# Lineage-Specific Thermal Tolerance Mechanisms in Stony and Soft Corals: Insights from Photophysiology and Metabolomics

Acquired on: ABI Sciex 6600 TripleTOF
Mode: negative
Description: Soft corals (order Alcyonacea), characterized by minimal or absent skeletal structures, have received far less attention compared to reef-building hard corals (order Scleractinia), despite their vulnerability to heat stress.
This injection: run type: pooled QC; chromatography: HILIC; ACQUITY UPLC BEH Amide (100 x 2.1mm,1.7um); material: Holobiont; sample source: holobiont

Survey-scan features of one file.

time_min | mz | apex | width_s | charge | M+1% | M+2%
1.89 | 253.093 | 3.6e6 | 8 | - | - | -
1.89 | 900.631 | 3.2e6 | 16 | 1 | 44 | -
1.89 | 273.186 | 2.4e6 | 8 | - | - | -
1.89 | 574.189 | 1.7e6 | 9 | - | - | -
1.89 | 510.279 | 1.3e6 | 7 | - | - | -
1.89 | 193.087 | 8.7e5 | 9 | - | - | -
1.90 | 337.899 | 8.2e6 | 17 | - | - | -
1.90 | 236.990 | 4.8e6 | 51 | - | - | -
1.90 | 76.012 | 2.6e6 | 21 | - | - | -
1.90 | 165.990 | 2.4e6 | 50 | - | - | -
1.90 | 558.195 | 2.0e6 | 6 | - | - | -
1.90 | 260.042 | 1.8e6 | 7 | - | - | -
1.90 | 331.192 | 1.6e6 | 13 | - | - | -
1.90 | 767.580 | 1.2e6 | 17 | - | - | -
1.90 | 260.942 | 1.2e6 | 11 | - | - | -
1.90 | 197.013 | 1.2e6 | 7 | - | - | -
1.90 | 914.658 | 1.2e6 | 5 | - | - | -
1.91 | 292.913 | 1.1e7 | 17 | 1 | 11 | 94
1.91 | 208.062 | 5.5e6 | 33 | - | - | -
1.91 | 517.305 | 3.9e6 | 5 | - | - | -
1.91 | 309.207 | 3.8e6 | 5 | - | - | -
1.91 | 796.631 | 2.2e6 | 6 | 1 | 51 | -
1.91 | 381.097 | 1.7e6 | 17 | - | - | -
1.91 | 409.273 | 1.6e6 | 5 | - | - | -
1.91 | 193.000 | 1.6e6 | 47 | - | - | -
1.91 | 588.205 | 1.5e6 | 7 | - | - | -
1.91 | 602.464 | 1.4e6 | 8 | - | - | -
1.91 | 594.341 | 1.3e6 | 9 | - | - | -
1.91 | 526.168 | 1.2e6 | 9 | - | - | -
1.91 | 391.213 | 1.1e6 | 5 | - | - | -
1.93 | 340.899 | 1.5e7 | 16 | 1 | 11 | -
1.93 | 152.986 | 1.4e7 | 7 | - | - | -
1.93 | 97.029 | 1.2e7 | 4 | - | - | -
1.93 | 337.239 | 5.3e6 | 4 | - | - | -
1.93 | 335.223 | 3.6e6 | 6 | - | - | -
1.93 | 181.062 | 2.9e6 | 12 | - | - | -
1.93 | 309.058 | 2.4e6 | 13 | - | - | -
1.93 | 80.965 | 2.4e6 | 18 | - | - | -
1.93 | 234.062 | 1.9e6 | 6 | - | - | -
1.93 | 319.228 | 1.8e6 | 3 | - | - | -
1.93 | 306.083 | 1.8e6 | 14 | - | - | -
1.93 | 692.460 | 1.8e6 | 9 | - | - | -
1.93 | 290.088 | 1.6e6 | 24 | - | - | -
1.93 | 350.205 | 1.5e6 | 9 | - | - | -
1.93 | 533.233 | 1.4e6 | 30 | - | - | -
1.93 | 248.963 | 1.4e6 | 12 | - | - | -
1.93 | 522.273 | 1.3e6 | 19 | - | - | -
1.93 | 138.987 | 1.2e6 | 4 | - | - | -
1.93 | 337.104 | 1.2e6 | 15 | - | - | -
1.93 | 265.083 | 1.0e6 | 11 | - | - | -
1.94 | 782.616 | 1.6e7 | 6 | 1 | 46 | 13
1.94 | 886.627 | 1.6e7 | 7 | 1 | 49 | 18
1.94 | 289.913 | 5.8e6 | 18 | - | - | -
1.94 | 365.197 | 3.3e6 | 13 | 1 | 37 | -
1.94 | 260.078 | 2.3e6 | 50 | - | - | -
1.94 | 588.449 | 2.1e6 | 7 | - | - | -
1.94 | 696.219 | 2.0e6 | 5 | - | - | -
1.94 | 378.094 | 1.7e6 | 9 | - | - | -
1.94 | 208.046 | 1.6e6 | 13 | - | - | -
1.94 | 73.017 | 1.5e6 | 4 | - | - | -
1.94 | 184.025 | 1.4e6 | 3 | - | - | -
1.94 | 818.593 | 1.3e6 | 8 | - | - | -
1.94 | 289.181 | 1.2e6 | 3 | - | - | -
1.94 | 702.274 | 1.0e6 | 11 | - | - | -
1.95 | 89.024 | 1.0e7 | 12 | - | - | -
1.95 | 119.976 | 7.3e6 | 14 | - | - | -
1.95 | 160.038 | 5.4e6 | 12 | - | - | -
1.95 | 872.611 | 4.4e6 | 7 | 1 | 41 | -
1.95 | 265.057 | 4.1e6 | 9 | - | - | -
1.95 | 768.600 | 4.1e6 | 7 | 1 | 65 | -
1.95 | 330.084 | 1.8e6 | 8 | - | - | -
1.95 | 277.068 | 1.8e6 | 13 | - | - | -
1.95 | 491.290 | 1.5e6 | 3 | - | - | -
1.95 | 334.211 | 1.5e6 | 15 | - | - | -
1.95 | 205.026 | 1.1e6 | 34 | - | - | -
1.95 | 518.308 | 1.0e6 | 5 | - | - | -
1.96 | 287.165 | 1.4e7 | 3 | 1 | 22 | -
1.96 | 494.240 | 5.8e6 | 3 | 1 | 22 | -
1.96 | 243.176 | 5.1e6 | 3 | - | - | -
1.96 | 307.192 | 4.4e6 | 8 | - | - | -
1.96 | 269.981 | 4.1e6 | 11 | - | - | -
1.96 | 323.186 | 3.7e6 | 9 | - | - | -
1.96 | 295.075 | 2.3e6 | 7 | - | - | -
1.96 | 97.948 | 1.9e6 | 5 | - | - | -
1.96 | 327.218 | 1.7e6 | 7 | - | - | -
1.96 | 265.148 | 1.5e6 | 59 | - | - | -
1.96 | 226.024 | 9.8e5 | 5 | - | - | -
1.97 | 694.221 | 1.0e7 | 6 | 1 | 30 | -
1.97 | 79.957 | 7.7e6 | 17 | - | - | -
1.97 | 284.045 | 6.9e6 | 12 | - | - | -
1.97 | 125.024 | 5.9e6 | 13 | - | - | -
1.97 | 610.409 | 4.5e6 | 7 | 1 | 34 | 33
1.97 | 347.186 | 4.1e6 | 15 | - | - | -
1.97 | 251.067 | 3.5e6 | 36 | - | - | -
1.97 | 1088.364 | 3.3e6 | 5 | - | - | -
1.97 | 186.031 | 2.4e6 | 24 | - | - | -
1.97 | 259.170 | 2.4e6 | 6 | - | - | -
1.97 | 181.041 | 2.4e6 | 7 | - | - | -
1.97 | 637.429 | 2.1e6 | 9 | - | - | -
1.97 | 303.160 | 2.0e6 | 9 | - | - | -
